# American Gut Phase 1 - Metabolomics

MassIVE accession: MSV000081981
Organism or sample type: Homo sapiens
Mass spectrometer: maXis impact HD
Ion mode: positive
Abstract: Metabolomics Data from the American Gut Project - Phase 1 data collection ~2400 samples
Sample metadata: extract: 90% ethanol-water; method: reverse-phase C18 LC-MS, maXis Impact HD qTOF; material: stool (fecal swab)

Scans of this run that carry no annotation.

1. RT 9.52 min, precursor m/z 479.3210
80.9720=4%|98.9837=94%|99.0811=2%|99.9878=3%|124.9373=6%|137.0587=3%|137.1325=4%|165.0531=4%|170.1975=4%|175.1354=3%|203.1129=4%|240.2693=5%|267.1758=11%|311.1366=10%|325.1478=3%|344.2210=3%|363.1727=2%|421.1776=3%|431.3508=12%|432.3652=5%|435.3610=11%|436.3583=15%|439.6988=3%|477.4016=3%|479.3233=100%

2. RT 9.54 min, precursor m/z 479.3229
98.9300=4%|98.9844=79%|99.0187=3%|116.9937=11%|137.0599=2%|167.0852=3%|184.2175=4%|233.2459=3%|256.2694=7%|263.0943=2%|267.1401=2%|267.1744=14%|268.1768=7%|311.1345=10%|348.7741=5%|413.2809=2%|431.3523=3%|432.3480=2%|433.4282=3%|434.2737=3%|435.3647=11%|436.3427=4%|436.3756=4%|438.9954=3%|458.4344=3%|473.9848=2%|479.3232=100%

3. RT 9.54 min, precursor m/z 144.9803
85.0417=2%|86.0415=1%|104.0420=6%|121.9660=100%|123.9700=2%|129.0267=2%|131.9630=21%|144.9810=20%

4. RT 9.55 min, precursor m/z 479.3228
85.1010=3%|98.9575=2%|98.9839=68%|99.9865=3%|113.1304=2%|116.9913=6%|124.9394=4%|132.1023=3%|135.1200=2%|164.9359=1%|204.9893=2%|230.7555=1%|231.8304=1%|239.1492=2%|239.2346=2%|267.1425=2%|267.1762=12%|268.1748=5%|311.1397=5%|355.2975=2%|433.3437=2%|435.3608=15%|436.3563=10%|445.4475=2%|465.3573=3%|477.3326=4%|479.3247=100%

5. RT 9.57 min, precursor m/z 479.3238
98.9834=82%|116.9942=2%|124.9389=2%|169.0367=2%|169.1958=2%|228.2303=2%|256.9002=2%|267.1690=13%|268.0872=2%|268.1716=5%|277.1591=2%|284.1808=2%|285.1758=2%|311.1387=6%|311.2961=2%|312.1402=2%|324.1179=2%|372.1397=2%|375.1492=2%|391.1989=2%|420.1756=2%|431.3809=4%|431.8838=2%|432.3584=4%|435.3564=16%|436.1877=1%|436.3435=2%|437.3591=2%|463.1852=2%|473.8183=2%|476.3068=4%|477.4091=3%|479.3236=100%

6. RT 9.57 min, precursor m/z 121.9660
121.0732=19%|121.9663=100%|122.0646=6%|122.0888=8%

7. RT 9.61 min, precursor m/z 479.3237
98.9835=51%|116.9930=2%|124.9394=2%|135.0022=1%|167.0705=1%|184.0729=2%|228.2292=1%|254.0484=3%|256.2581=3%|267.1725=6%|268.1762=5%|282.7078=1%|311.1348=5%|312.1460=2%|324.0894=3%|381.3180=2%|417.3683=2%|419.6932=1%|425.8265=1%|432.3408=1%|433.1505=2%|435.3553=6%|436.3618=4%|441.1660=2%|445.8887=2%|452.0735=1%|456.2543=1%|475.9226=1%|477.1383=1%|477.3043=1%|477.4736=1%|479.3239=100%

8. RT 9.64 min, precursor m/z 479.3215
89.0625=2%|98.9847=39%|116.9921=5%|124.9369=5%|152.0768=2%|155.0210=2%|160.1198=1%|167.0679=2%|236.1641=2%|251.0196=2%|256.2330=1%|256.2633=3%|267.1723=6%|268.1720=1%|270.3098=2%|289.1767=2%|311.1332=5%|312.1366=2%|313.0890=1%|341.2031=2%|363.1698=2%|381.1522=1%|425.4087=1%|431.0778=2%|431.3574=5%|432.3646=2%|435.3636=8%|436.2822=2%|436.3248=1%|436.3638=4%|459.2790=1%|476.3045=3%|477.3401=2%|479.3226=100%

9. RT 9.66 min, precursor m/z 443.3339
79.0542=10%|83.0858=15%|90.9754=10%|109.0982=9%|111.1137=10%|137.0552=13%|137.1249=10%|149.0931=8%|149.1336=15%|181.1220=9%|199.1625=12%|261.0884=16%|289.2986=9%|307.2869=8%|399.1940=9%|399.2336=24%|401.3659=9%|418.3566=10%|440.5092=12%|441.3181=14%|443.3288=100%

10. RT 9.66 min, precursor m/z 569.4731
81.0721=8%|89.0676=7%|107.0831=6%|124.0917=8%|159.1172=10%|243.2233=7%|282.2701=8%|284.2883=5%|309.3196=5%|310.3045=5%|368.3541=5%|372.2296=6%|417.3716=6%|524.9767=11%|535.5339=4%|566.4233=6%|566.5782=11%|566.9041=5%|567.3177=5%|567.4866=21%|567.6179=9%|569.4722=100%

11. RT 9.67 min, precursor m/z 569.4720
97.0972=4%|117.0904=5%|134.0713=3%|135.0928=4%|147.0793=4%|157.1171=5%|165.0934=7%|169.1287=5%|184.8920=3%|215.1682=5%|282.2760=7%|284.2929=6%|298.2734=3%|310.3081=5%|310.3262=5%|311.3157=3%|327.1533=3%|327.3093=3%|370.1668=3%|384.2083=5%|417.1823=3%|427.2883=3%|479.2288=3%|521.3090=3%|526.4212=3%|527.3587=3%|553.4426=3%|566.4843=3%|566.5708=3%|566.9089=8%|567.2529=6%|567.3093=3%|567.3561=3%|567.4175=8%|567.4617=7%|569.4769=100%

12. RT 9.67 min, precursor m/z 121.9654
121.9658=100%|122.0744=24%|122.1007=35%

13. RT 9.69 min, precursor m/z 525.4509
87.0434=9%|89.0638=9%|143.0691=8%|190.9056=11%|197.1910=7%|295.2022=7%|318.9192=7%|339.9949=7%|349.2334=9%|374.3961=10%|440.8443=6%|479.3606=5%|481.3640=7%|482.3730=7%|487.4851=6%|522.5941=15%|523.2676=8%|523.4373=7%|523.5994=29%|525.4511=100%

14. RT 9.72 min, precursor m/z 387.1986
133.0830=6%|149.1341=5%|241.1020=8%|321.1358=7%|341.1941=12%|385.2587=28%|385.3390=12%|387.1994=100%

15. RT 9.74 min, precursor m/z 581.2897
83.0598=9%|87.0413=6%|98.9772=9%|131.0727=10%|175.1547=12%|226.8762=5%|240.9978=7%|258.1067=6%|270.3174=8%|281.3012=6%|283.2676=6%|358.2108=10%|441.1336=6%|452.2661=6%|452.3629=100%|453.3672=65%|454.3830=7%|455.9845=8%|472.3887=6%|480.3116=5%|494.3867=6%|523.2432=14%|526.3728=9%|552.0810=9%|559.8393=5%|575.3932=6%|578.3727=5%|578.4621=5%|578.8256=7%|578.9153=8%|579.2438=5%|579.2974=13%|581.2879=42%

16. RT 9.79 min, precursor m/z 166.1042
81.0725=5%|83.0541=5%|108.0412=6%|124.0874=100%|125.0703=7%|125.0928=7%|147.0829=6%|148.0866=11%|149.0710=4%

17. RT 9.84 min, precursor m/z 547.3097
124.9387=10%|211.1302=10%|226.9515=8%|305.2365=9%|336.1145=7%|351.2142=8%|401.9953=9%|479.3313=100%|480.3433=18%|482.9377=6%|501.1258=5%|525.2729=7%|544.3846=8%|544.9072=6%|545.3762=17%|547.3045=23%

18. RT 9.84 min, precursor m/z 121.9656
81.0683=3%|83.0496=3%|95.0602=7%|121.9664=100%

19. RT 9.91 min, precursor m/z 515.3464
87.0408=64%|131.0336=43%|213.0089=36%|224.0653=48%|283.2737=52%|469.3053=30%|512.4259=34%|512.5075=39%|513.0853=86%|513.2805=30%|513.3163=59%|513.3698=100%|513.4884=62%

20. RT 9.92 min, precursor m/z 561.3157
89.0616=6%|124.0801=6%|125.0709=5%|126.0660=9%|160.9777=6%|163.9117=6%|175.1392=6%|209.0650=5%|253.0048=4%|264.2692=26%|276.0433=4%|281.2251=4%|282.2792=4%|283.2820=5%|285.2988=4%|289.1281=6%|291.2119=4%|297.2776=5%|299.2999=4%|457.2733=13%|479.2108=7%|479.3153=8%|492.2961=7%|496.3325=4%|515.3039=11%|516.5132=4%|519.2591=8%|533.3635=6%|546.5236=37%|547.5224=13%|548.5421=4%|558.3951=6%|559.2941=6%|559.3793=96%|559.5146=15%|561.3196=100%

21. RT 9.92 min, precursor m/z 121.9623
121.9269=5%|121.9661=100%|122.0687=4%|122.0949=9%

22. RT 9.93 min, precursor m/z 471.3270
121.0957=8%|149.0571=5%|189.0681=7%|289.1161=6%|468.2528=5%|468.3694=6%|468.4529=6%|469.3208=15%|469.3523=9%|469.5617=10%|471.3279=100%

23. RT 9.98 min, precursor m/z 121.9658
121.9438=5%|121.9662=100%|122.0941=5%

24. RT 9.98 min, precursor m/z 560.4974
87.0417=5%|88.0460=7%|97.1028=5%|118.0912=6%|124.0886=13%|125.0811=7%|125.0930=7%|126.0674=8%|243.1185=4%|247.2509=6%|252.2758=15%|255.2116=4%|264.2671=100%|265.2797=16%|280.9969=5%|282.2867=14%|295.3655=4%|341.1914=6%|394.0684=7%|415.2137=5%|416.2371=5%|441.2194=6%|452.3846=7%|456.2387=6%|469.3099=6%|493.9829=4%|515.3156=17%|528.5097=4%|534.4789=4%|546.5192=54%|546.5839=7%|557.3730=4%|557.4260=6%|557.5772=4%|558.4563=5%|560.4981=43%

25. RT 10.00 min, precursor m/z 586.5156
82.0786=5%|113.0369=3%|133.0991=3%|148.1185=3%|177.1116=3%|238.1583=4%|285.2627=3%|300.3124=4%|302.9621=3%|500.1494=3%|523.5317=3%|539.2985=4%|548.6183=3%|565.3822=3%|583.3557=5%|583.9064=12%|584.3167=2%|584.3815=3%|584.5359=2%|586.5186=100%

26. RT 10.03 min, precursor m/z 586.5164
84.0300=10%|90.9766=6%|132.9860=5%|214.1458=7%|247.2081=5%|262.2567=7%|270.3156=5%|284.0184=5%|404.9576=11%|479.3129=5%|480.3357=5%|492.8703=5%|543.3511=8%|567.4478=5%|570.4293=5%|574.9855=9%|583.3980=11%|583.4378=12%|583.5568=7%|584.2722=4%|586.5155=100%

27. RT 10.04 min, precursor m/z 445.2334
139.0800=9%|254.1875=6%|274.9954=7%|360.9801=7%|399.2192=7%|414.3488=9%|441.2003=5%|442.2587=7%|442.3549=7%|442.8413=6%|443.3309=32%|445.2380=100%

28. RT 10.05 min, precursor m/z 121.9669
105.0689=4%|107.0606=3%|121.9664=100%

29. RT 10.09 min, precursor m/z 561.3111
87.0431=8%|125.0800=8%|183.0628=8%|192.9092=15%|231.1943=8%|233.0142=6%|234.1798=10%|264.2764=6%|311.2914=8%|330.0417=9%|366.0824=7%|455.5297=9%|457.2818=6%|457.3376=10%|479.3233=6%|493.2023=10%|496.3804=6%|507.4005=8%|513.3792=7%|515.3168=14%|516.3110=17%|521.2671=7%|528.5079=6%|542.3875=7%|546.5261=6%|557.7346=6%|559.3806=100%|559.5118=54%

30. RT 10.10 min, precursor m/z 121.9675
80.0502=5%|121.9651=100%

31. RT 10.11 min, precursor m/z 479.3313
98.9842=100%|124.9375=44%|134.1387=28%|221.1127=19%|233.1747=31%|243.8673=31%|284.2660=22%|311.1332=91%|352.9705=20%|392.3376=24%|419.2272=25%|431.3446=23%|477.4512=15%

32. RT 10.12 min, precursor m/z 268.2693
97.1051=93%|200.0997=100%|209.2214=86%|226.2541=64%|234.0810=57%

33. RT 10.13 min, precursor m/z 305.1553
91.0508=9%|95.0879=8%|147.0152=8%|151.0105=7%|168.0363=6%|189.0582=5%|190.0278=14%|212.2406=5%|219.0940=7%|226.2541=3%|261.1664=5%|303.1042=5%|303.1306=11%|305.1566=100%

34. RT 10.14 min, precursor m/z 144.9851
121.9656=100%|122.9686=1%|123.9644=2%|131.9623=16%|144.9817=39%

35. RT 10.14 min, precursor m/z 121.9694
82.0645=100%|108.9457=95%

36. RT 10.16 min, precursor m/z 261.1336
90.9769=75%|91.9820=69%|137.0905=100%|174.0645=56%|178.0123=64%|218.1087=78%|259.1135=47%

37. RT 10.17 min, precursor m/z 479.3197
98.9845=11%|124.9383=6%|155.0101=2%|169.0335=3%|177.9808=3%|221.1191=3%|223.1820=2%|306.0753=3%|311.1375=3%|312.1375=7%|342.0140=3%|359.2138=3%|414.3454=2%|418.2007=2%|425.2699=2%|425.4714=4%|431.3607=3%|442.9518=2%|476.4792=2%|477.3103=3%|479.3239=100%

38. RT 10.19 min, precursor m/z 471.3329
135.1151=37%|175.1303=40%|304.9819=37%|305.1231=33%|308.0431=44%|313.2473=44%|317.2738=37%|426.0741=33%|428.3625=63%|465.5217=44%|468.2599=50%|468.4895=100%|468.9922=56%|469.3188=50%|469.3831=58%

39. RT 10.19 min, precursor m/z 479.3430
100.1101=60%|124.9359=43%|299.1417=47%|311.1358=100%|311.2896=34%|312.1413=91%|326.8731=43%|331.1582=38%|368.9936=34%|387.9861=45%|412.9565=42%|432.3470=45%|436.3585=47%|477.3012=100%|477.4166=92%

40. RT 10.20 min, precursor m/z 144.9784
85.0390=1%|121.9658=100%|122.9690=1%|131.9621=19%|144.9816=43%
